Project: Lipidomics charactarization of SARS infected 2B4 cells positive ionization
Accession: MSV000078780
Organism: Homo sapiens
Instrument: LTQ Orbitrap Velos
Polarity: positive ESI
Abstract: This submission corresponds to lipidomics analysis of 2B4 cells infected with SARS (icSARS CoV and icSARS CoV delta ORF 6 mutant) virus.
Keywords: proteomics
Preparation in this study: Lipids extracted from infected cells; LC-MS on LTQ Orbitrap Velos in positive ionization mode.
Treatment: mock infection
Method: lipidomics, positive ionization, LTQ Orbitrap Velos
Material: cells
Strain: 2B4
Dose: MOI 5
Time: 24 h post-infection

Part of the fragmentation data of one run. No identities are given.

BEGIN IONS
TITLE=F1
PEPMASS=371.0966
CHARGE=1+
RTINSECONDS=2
91.0567 140
149.0434 32
266.9966 41
268.9761 86
281.0497 36
285.0074 999
299.0598 68
339.0351 21
355.0667 393
END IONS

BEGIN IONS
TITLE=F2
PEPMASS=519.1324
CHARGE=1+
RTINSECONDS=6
240.9132 130
281.1546 169
382.8854 353
383.8203 97
404.8420 324
405.8340 143
422.8871 398
425.0378 79
433.2280 83
433.9147 503
434.8432 126
446.9152 111
455.8344 278
456.8019 182
459.0239 160
460.8806 91
462.0564 87
473.7223 109
474.8163 144
477.8703 124
482.8941 130
488.8478 85
500.3561 156
501.0122 999
502.0481 373
503.0587 599
507.3859 285
510.8026 79
END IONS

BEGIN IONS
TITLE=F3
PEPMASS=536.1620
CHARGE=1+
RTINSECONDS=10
149.0437 430
167.0542 137
221.0826 107
223.0619 89
225.0410 28
239.0930 53
281.0491 653
299.0596 999
326.9638 31
341.0151 81
344.9736 250
359.0257 143
415.0333 346
END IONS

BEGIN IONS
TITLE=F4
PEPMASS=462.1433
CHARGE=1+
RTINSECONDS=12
399.0343 24
418.1481 22
421.0368 50
427.2950 33
429.0545 23
443.3719 23
444.2316 147
445.1368 999
452.7647 22
END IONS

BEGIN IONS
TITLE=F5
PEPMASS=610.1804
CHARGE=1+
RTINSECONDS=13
91.0568 149
149.0435 305
167.0540 95
184.0719 37
221.0825 444
225.0413 56
239.0928 227
266.9973 44
268.9749 64
281.0490 281
285.0073 999
299.0593 404
344.9734 174
355.0668 752
359.0251 35
400.9810 205
415.0338 32
418.9916 132
END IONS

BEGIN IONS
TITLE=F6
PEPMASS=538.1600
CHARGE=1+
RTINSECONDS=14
149.0435 734
150.0426 121
151.0403 230
167.0539 223
169.0507 82
221.0819 112
223.0642 91
225.0576 72
239.0929 64
281.0488 556
282.0491 283
283.0460 629
299.0593 914
300.0599 365
301.0563 999
343.0135 109
344.9731 158
345.9737 115
346.9709 367
359.0287 86
360.0237 77
361.0226 215
415.0300 79
416.0322 111
417.0311 694
460.9483 58
521.9143 200
522.9115 113
END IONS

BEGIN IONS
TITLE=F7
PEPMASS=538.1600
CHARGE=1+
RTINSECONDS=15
280.9838 76
281.9810 50
283.0165 92
433.2853 22
494.2093 21
505.0575 370
519.4365 37
520.3119 166
521.1492 999
END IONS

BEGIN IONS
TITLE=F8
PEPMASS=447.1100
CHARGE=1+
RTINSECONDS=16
97.0575 50
149.0434 289
151.0399 87
164.9206 86
167.0548 83
175.8137 60
186.1948 57
209.0701 50
261.0714 174
271.7375 68
284.8577 60
289.9296 51
320.7144 57
326.9763 72
341.0179 102
343.0131 491
344.9922 79
359.0265 76
360.0249 128
361.0229 999
429.0609 87
440.2778 64
END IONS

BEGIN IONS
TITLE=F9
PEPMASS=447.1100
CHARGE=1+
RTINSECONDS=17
289.0811 39
343.0605 51
403.1825 43
428.3817 37
429.2066 155
430.2120 103
431.0963 999
438.4178 38
END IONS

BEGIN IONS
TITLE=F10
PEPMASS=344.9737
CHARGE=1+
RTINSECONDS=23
185.0231 34
199.0917 49
213.0579 109
217.0967 36
227.1514 39
231.1758 52
241.2349 26
245.1855 52
263.0743 51
271.1596 39
273.0972 40
282.0812 31
283.1831 27
285.0741 59
287.9742 27
299.1927 68
300.2447 42
301.0916 44
301.9955 33
302.8993 29
309.1953 41
313.2621 31
314.9655 48
317.1409 48
326.1992 125
327.1366 999
328.1441 150
328.9581 118
END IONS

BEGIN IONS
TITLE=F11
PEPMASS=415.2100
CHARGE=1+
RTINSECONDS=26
119.0245 227
127.0381 23
133.0291 20
171.0757 59
227.0955 395
269.1647 21
277.1468 23
295.1028 81
327.0849 23
355.2126 29
369.2244 24
371.2136 41
379.2325 45
387.1762 31
392.8187 20
396.3391 22
397.2154 999
398.1836 100
406.1316 69
406.8071 47
END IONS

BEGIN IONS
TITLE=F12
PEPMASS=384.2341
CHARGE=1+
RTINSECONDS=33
227.0850 45
239.0846 33
243.3023 32
267.1075 35
270.0154 28
286.0708 29
304.2551 34
313.1078 29
320.2552 29
322.1866 35
323.1255 32
324.1659 46
325.1423 36
338.2010 55
339.1263 29
340.1265 146
341.1720 47
342.2701 34
348.2100 82
349.1819 93
356.1911 95
362.0216 37
365.2535 94
366.1859 999
367.1353 518
374.9037 137
375.8037 70
384.2287 223
END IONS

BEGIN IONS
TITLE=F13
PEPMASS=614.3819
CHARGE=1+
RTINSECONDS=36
356.0596 69
357.0448 142
358.0068 93
359.0810 99
535.5264 50
552.2411 58
553.2148 58
554.2374 96
561.4943 117
568.2455 64
570.2863 214
578.3784 126
579.3149 224
584.3691 55
587.4349 110
592.1403 83
593.3958 57
595.4232 63
596.3310 895
597.3600 999
599.8270 71
601.2756 93
602.1151 69
603.0762 59
605.2622 454
606.0089 730
608.0203 78
614.3752 413
END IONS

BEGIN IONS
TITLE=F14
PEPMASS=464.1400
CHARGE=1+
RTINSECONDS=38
155.9209 424
223.9055 438
235.0868 380
235.2225 363
322.1211 421
351.4005 339
404.9344 999
446.2987 577
458.0498 399
END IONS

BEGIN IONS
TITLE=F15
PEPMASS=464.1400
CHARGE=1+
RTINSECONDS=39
196.9754 28
307.2698 29
341.2354 31
398.6616 28
400.9083 50
401.9167 56
403.1450 47
404.1476 96
405.3141 39
414.2858 28
415.2903 60
418.0281 40
419.2352 62
420.2489 103
427.0560 33
428.3489 61
429.2302 120
429.9620 31
436.4294 30
441.7864 52
446.0904 999
447.1089 647
447.9226 36
449.6594 39
453.2513 88
455.0988 251
455.9298 104
458.3314 80
END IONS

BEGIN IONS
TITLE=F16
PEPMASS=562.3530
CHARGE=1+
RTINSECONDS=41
341.2087 55
413.2008 70
415.8940 57
443.2099 114
457.2880 48
461.2411 120
464.3974 102
475.3062 100
500.2349 64
502.3736 82
516.3476 64
518.2484 212
521.8796 46
523.1513 55
526.3718 122
527.3643 215
534.3046 56
535.1931 115
543.5873 54
544.3774 999
545.2664 470
546.3055 58
547.2487 71
551.1279 889
552.1373 56
553.2158 314
553.9119 417
557.0178 79
END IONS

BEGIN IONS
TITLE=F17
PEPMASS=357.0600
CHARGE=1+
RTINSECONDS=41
91.0567 209
93.0533 36
95.0848 29
108.0435 309
109.1002 21
263.0429 59
268.9935 62
270.9740 78
285.0074 257
286.0071 211
287.0044 999
338.2132 62
341.0342 23
357.0638 243
END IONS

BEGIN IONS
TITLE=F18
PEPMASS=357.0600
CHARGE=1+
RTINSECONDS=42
115.0231 54
212.1104 42
245.1568 73
254.1774 74
267.0573 178
268.0387 49
268.9664 360
275.1288 50
283.2259 78
287.0823 58
296.1782 41
297.1292 71
300.1019 43
311.1444 72
312.2781 41
313.1796 86
321.2827 113
326.2397 50
327.0109 71
329.1767 100
335.3904 53
336.3962 46
338.2893 112
339.1754 999
340.1019 275
341.0885 73
347.8180 56
348.7047 59
END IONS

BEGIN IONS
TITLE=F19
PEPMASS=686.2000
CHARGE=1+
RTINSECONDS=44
283.2130 22
309.3029 60
340.9695 52
342.0427 33
343.0343 52
355.0923 48
356.1207 38
357.0531 91
429.0621 189
430.0723 156
431.0854 412
477.5056 25
572.6781 31
588.3808 32
626.5069 30
642.4863 39
645.2788 49
651.3632 32
659.5740 81
660.2327 52
664.0900 35
667.5160 67
668.5200 286
669.3972 84
673.4814 27
674.4991 999
675.8505 30
677.0732 50
END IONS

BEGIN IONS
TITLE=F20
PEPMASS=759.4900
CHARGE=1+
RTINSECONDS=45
281.0027 455
282.0795 273
283.1084 66
309.1628 123
341.0018 96
355.0120 103
415.3098 66
429.0946 181
430.1860 166
431.1055 123
503.1364 254
504.1179 400
605.6245 987
697.5933 73
715.4156 162
718.6353 115
724.6237 127
729.1920 76
733.0999 159
737.2802 135
739.6592 87
741.4073 844
742.4132 624
744.0191 72
745.0190 86
747.7685 999
748.6001 70
750.6115 146
END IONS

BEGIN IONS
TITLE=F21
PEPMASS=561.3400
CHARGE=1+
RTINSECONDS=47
260.9958 56
299.1743 46
306.1426 58
356.2708 55
357.3580 103
371.1825 95
376.1420 57
412.2677 51
420.5130 70
431.2499 46
444.9173 70
449.1746 44
463.3373 394
500.3179 70
501.2025 95
517.3639 199
519.2623 67
525.2296 216
526.2540 185
532.3788 54
533.1915 103
539.3052 127
543.1686 999
544.2780 394
545.4156 61
547.1794 114
552.1316 421
553.3299 190
END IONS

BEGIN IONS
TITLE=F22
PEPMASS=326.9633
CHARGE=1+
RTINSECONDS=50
133.0144 58
174.9686 83
177.1395 47
221.1037 30
250.9742 999
252.1471 20
253.1484 71
265.2096 24
267.2461 58
271.0984 26
283.0547 43
297.0108 31
299.2359 25
308.1672 84
309.1626 289
310.1930 27
END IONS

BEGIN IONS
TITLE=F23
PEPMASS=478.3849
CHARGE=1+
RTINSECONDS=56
211.9450 34
337.3256 38
342.3437 52
362.9280 39
371.1531 45
386.0226 57
390.3831 40
391.2916 91
402.9948 47
409.4299 34
418.3981 66
419.2933 34
422.2798 50
431.1305 40
434.1059 33
435.2845 42
442.2624 73
443.2950 45
449.1576 31
450.2483 79
456.8342 77
457.8226 49
460.1281 893
461.1336 999
461.9534 97
468.5005 168
469.5659 235
470.4124 70
END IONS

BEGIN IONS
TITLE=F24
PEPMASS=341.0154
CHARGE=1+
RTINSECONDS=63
109.1258 37
122.1475 22
183.1747 21
213.2286 21
247.2764 25
249.1615 42
255.0735 27
266.2187 47
267.2485 64
269.1078 23
275.8801 22
279.1090 48
281.2763 75
282.0843 21
283.1713 25
284.0794 28
285.1943 117
295.2034 44
297.0782 109
298.1316 24
299.2272 44
305.2293 68
313.1343 42
322.2139 139
323.0941 999
324.2436 108
325.0528 115
326.0711 103
END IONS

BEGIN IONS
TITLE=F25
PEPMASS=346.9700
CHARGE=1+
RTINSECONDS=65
108.0435 999
109.0380 25
109.0471 30
137.0731 26
179.8048 31
239.0777 53
240.8753 23
254.0439 58
269.9749 41
311.0370 55
329.0489 306
334.2331 29
END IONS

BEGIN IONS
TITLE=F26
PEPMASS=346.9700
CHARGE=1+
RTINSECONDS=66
108.0876 175
161.0020 36
187.1149 45
199.2175 34
229.1587 28
231.2512 41
233.2222 29
241.1548 34
265.0684 46
271.1620 26
273.1084 30
274.2298 23
275.2029 77
277.0660 24
285.1348 73
287.1768 62
303.2079 80
304.3319 29
305.0396 26
311.3025 98
315.2417 28
316.1899 40
319.2931 75
325.4037 24
329.2454 999
330.1617 114
331.1667 73
338.3994 75
END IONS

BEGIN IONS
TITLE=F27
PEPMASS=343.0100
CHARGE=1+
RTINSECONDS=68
81.0973 20
142.9598 50
185.1271 24
201.1273 24
211.1556 26
225.0828 20
240.1961 318
243.1187 189
245.1000 21
254.0334 29
255.0829 30
269.1352 32
280.2386 22
282.1877 57
283.1815 98
285.2802 28
297.1006 29
299.1616 103
307.1852 44
313.0027 297
315.2131 21
321.1977 25
324.3252 118
325.1840 999
326.1082 111
326.9596 847
327.9697 23
334.1651 42
END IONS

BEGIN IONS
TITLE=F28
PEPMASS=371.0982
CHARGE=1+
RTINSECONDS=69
91.0565 118
129.0538 28
133.0857 23
149.0436 31
266.9966 50
268.2619 42
268.9757 67
281.0482 31
285.0072 999
299.0588 50
339.0354 33
355.0667 384
END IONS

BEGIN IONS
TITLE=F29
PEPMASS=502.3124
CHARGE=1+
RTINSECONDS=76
115.0395 170
121.0273 999
133.1121 148
251.1440 180
335.8493 150
366.2745 183
386.1438 230
409.1011 249
485.1228 270
END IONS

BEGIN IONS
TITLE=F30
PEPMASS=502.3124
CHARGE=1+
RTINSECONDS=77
264.1207 56
281.0892 78
299.1968 38
361.2342 527
372.9627 62
398.2462 40
407.2497 61
415.1714 206
429.4602 62
439.1994 69
440.3454 61
441.2751 55
442.2104 45
445.1797 52
456.2151 41
458.2240 165
459.2627 66
465.6503 108
466.3185 133
467.3191 62
472.2192 40
479.7633 164
480.4834 65
484.1511 999
485.1790 886
486.0772 84
492.7455 69
493.7612 210
END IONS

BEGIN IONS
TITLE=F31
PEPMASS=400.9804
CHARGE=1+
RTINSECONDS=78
199.0392 88
201.1570 84
227.0031 82
254.8629 70
259.2018 40
261.2383 40
271.2956 48
283.1683 93
287.1156 38
297.3017 45
299.0989 134
300.1656 313
301.1672 150
323.2510 55
325.2112 69
327.1339 61
329.1682 86
339.1759 64
341.1724 84
355.2628 74
365.2701 80
373.0853 36
379.1446 78
382.3303 232
383.1902 999
384.1791 220
386.0106 242
392.4847 153
END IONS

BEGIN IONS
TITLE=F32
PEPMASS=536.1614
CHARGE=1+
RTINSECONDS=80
149.0436 449
167.0541 143
221.0825 93
223.0619 88
225.0412 27
239.0931 51
281.0489 615
299.0593 999
326.9630 24
341.0147 89
344.9731 239
359.0253 155
415.0329 355
520.9136 80
END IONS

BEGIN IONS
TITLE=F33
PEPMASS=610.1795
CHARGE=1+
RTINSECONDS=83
91.0567 132
149.0435 344
167.0542 99
184.1500 22
221.0823 475
225.0405 62
239.0928 291
268.9762 89
281.0489 262
285.0073 999
299.0590 409
339.0358 23
344.9735 134
355.0667 798
359.0247 35
376.2029 21
400.9818 158
415.0348 34
418.9922 152
END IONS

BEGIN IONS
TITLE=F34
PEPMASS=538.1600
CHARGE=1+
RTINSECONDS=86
149.0434 761
151.0403 220
167.0541 204
221.0827 102
223.0622 142
239.0938 61
281.0490 488
282.0483 242
283.0459 560
299.0591 769
300.0597 355
301.0563 999
339.2835 54
343.0135 116
344.9736 77
345.9741 129
346.9722 325
353.2656 133
359.0229 84
361.0242 193
415.0323 99
416.0329 105
417.0305 673
460.9484 158
478.9521 87
520.0206 80
521.9143 330
522.9125 258
END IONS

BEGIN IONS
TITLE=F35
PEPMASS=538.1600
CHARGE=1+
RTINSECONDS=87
281.0378 78
282.0972 35
282.9927 89
339.2697 27
353.2822 23
433.2794 52
504.4671 29
505.1320 300
519.4582 51
520.3293 252
521.1359 999
521.9650 34
529.6237 36
END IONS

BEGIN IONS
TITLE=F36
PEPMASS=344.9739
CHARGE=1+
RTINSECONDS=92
199.1324 20
285.0947 25
301.0898 40
309.1660 21
315.1085 37
317.1206 28
326.1899 82
327.1063 999
328.2637 108
328.9648 111
336.1396 57
END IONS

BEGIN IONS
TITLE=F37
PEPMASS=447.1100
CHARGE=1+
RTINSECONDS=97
141.1819 22
289.1836 20
343.0576 25
403.2106 33
429.0589 253
430.2603 110
431.1000 999
438.7609 39
END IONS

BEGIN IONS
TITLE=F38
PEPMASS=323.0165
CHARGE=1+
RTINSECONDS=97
98.9833 20
251.0320 32
295.0211 33
296.0250 6
304.0219 126
305.0254 51
323.0158 999
END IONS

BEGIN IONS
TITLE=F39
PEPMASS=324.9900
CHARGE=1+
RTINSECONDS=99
165.0861 726
222.8730 301
255.1589 388
297.0062 999
313.0028 636
END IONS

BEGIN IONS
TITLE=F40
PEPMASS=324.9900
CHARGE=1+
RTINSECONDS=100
123.1211 29
169.0874 37
205.2353 31
207.0908 31
211.1349 42
213.0447 32
226.2573 32
227.2116 27
233.2247 56
237.1184 28
247.0868 31
251.1800 28
255.2207 43
265.2002 59
268.1894 35
269.2242 38
279.1544 131
280.0861 29
281.1904 136
283.1293 83
283.9498 27
289.2731 110
290.1468 139
304.2849 31
307.1815 999
308.2867 170
314.2443 42
316.0911 29
END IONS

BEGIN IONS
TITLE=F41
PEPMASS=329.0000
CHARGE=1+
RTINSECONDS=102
133.0412 21
174.9741 127
177.0484 48
213.0716 34
215.2355 51
227.0951 21
229.1763 52
237.2620 21
239.2971 20
241.1358 28
250.9611 503
252.9740 999
255.2132 34
269.1910 23
284.1166 26
285.1282 26
287.3308 22
293.1604 49
310.2331 62
311.2197 568
312.2000 39
END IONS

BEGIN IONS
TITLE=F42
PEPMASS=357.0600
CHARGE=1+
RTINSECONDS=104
91.0568 186
93.0530 34
108.0437 194
184.0727 24
263.0431 32
268.9927 40
270.9725 78
285.0073 213
286.0073 152
287.0044 999
323.0134 22
351.1018 21
357.0631 213
END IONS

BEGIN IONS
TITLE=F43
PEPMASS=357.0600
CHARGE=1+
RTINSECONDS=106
133.0690 81
149.0854 44
216.1663 49
245.1459 208
251.9912 47
259.1685 44
265.2326 44
267.1799 157
268.0559 117
269.0594 537
269.9712 75
283.1964 57
285.2324 75
287.1170 49
295.1599 96
297.2807 88
301.1861 118
311.1557 114
315.2560 50
321.2118 130
327.2202 152
329.0642 51
335.9500 48
339.0467 999
340.0464 306
341.0435 146
344.9548 52
348.2989 207
END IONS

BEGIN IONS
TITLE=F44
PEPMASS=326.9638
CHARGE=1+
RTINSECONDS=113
133.0231 57
174.9757 77
177.1460 35
221.1626 27
227.0965 22
239.0358 29
250.9660 999
253.2082 23
267.2879 45
283.1737 36
291.2214 25
296.9587 24
308.3188 52
309.1411 207
END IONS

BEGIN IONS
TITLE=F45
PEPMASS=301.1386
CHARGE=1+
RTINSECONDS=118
161.1500 41
185.1578 37
189.0731 31
201.1453 49
203.1619 33
210.9517 40
212.2167 47
215.2343 55
219.1761 37
227.0856 158
240.2991 221
241.1826 138
242.1640 36
244.0695 38
245.0569 68
254.0874 53
255.2634 147
257.1695 27
258.1423 41
259.1414 127
265.2139 58
271.2840 51
273.2418 40
283.1334 999
284.2330 265
287.1383 30
291.9975 72
292.9036 42
END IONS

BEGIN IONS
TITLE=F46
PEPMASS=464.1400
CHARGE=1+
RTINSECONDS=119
152.1126 26
196.9418 85
198.0794 22
292.2186 27
307.2113 25
339.3645 26
346.1911 22
359.1244 40
365.9814 57
368.9587 34
374.8867 47
384.2433 26
403.3598 22
408.2068 28
411.0406 37
420.2510 48
428.1867 59
429.2340 106
433.2091 40
436.1599 37
445.1332 30
446.1436 725
447.1144 999
450.2076 23
452.2375 41
453.2014 55
454.8419 146
455.8264 110
END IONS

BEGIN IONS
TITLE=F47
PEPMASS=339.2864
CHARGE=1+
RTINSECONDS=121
109.0795 98
135.1336 43
179.1799 42
197.0227 96
198.1862 59
199.1295 88
240.1353 63
247.3034 50
253.1439 149
255.1320 46
265.2581 136
267.1272 123
268.2216 76
269.2171 57
277.0717 87
279.1981 204
283.1356 78
293.2509 77
295.1685 48
297.2119 51
303.3171 294
304.2856 232
311.1865 57
321.1874 984
322.1990 999
323.1264 118
329.7722 81
330.6570 62
END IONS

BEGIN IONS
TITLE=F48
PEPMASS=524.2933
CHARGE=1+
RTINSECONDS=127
339.3587 430
419.2367 33
437.3196 66
481.2944 21
489.2596 41
502.1005 42
506.2306 999
507.3120 171
514.9368 29
515.9125 95
517.6677 27
END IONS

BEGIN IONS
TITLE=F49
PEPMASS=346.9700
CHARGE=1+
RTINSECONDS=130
108.0436 999
124.0370 23
160.9927 24
168.1775 28
211.1729 32
239.0784 45
244.1830 24
244.2128 25
269.9796 57
271.9551 34
284.3441 31
285.9382 25
286.1746 27
296.7909 28
311.0381 82
329.0484 293
END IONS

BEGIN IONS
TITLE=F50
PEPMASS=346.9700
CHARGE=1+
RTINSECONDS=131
108.0513 129
239.2584 43
247.0456 21
267.1856 20
287.2864 52
291.2374 24
293.2168 28
300.9008 26
303.1514 58
305.0778 30
319.1855 29
329.0291 999
330.0781 72
331.0927 35
END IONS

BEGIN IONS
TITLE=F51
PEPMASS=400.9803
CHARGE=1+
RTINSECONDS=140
198.9431 104
201.1739 140
213.1598 45
227.1112 82
247.1861 64
255.1660 64
256.2134 60
270.2006 79
282.2454 49
283.2885 113
299.1318 268
300.1427 628
301.2054 222
311.2424 116
312.2633 50
313.1207 42
327.1118 37
329.2547 87
357.1444 65
359.0612 52
365.4284 111
373.0635 47
382.1584 232
383.1899 999
383.9774 184
386.0768 266
391.7192 119
396.3537 63
END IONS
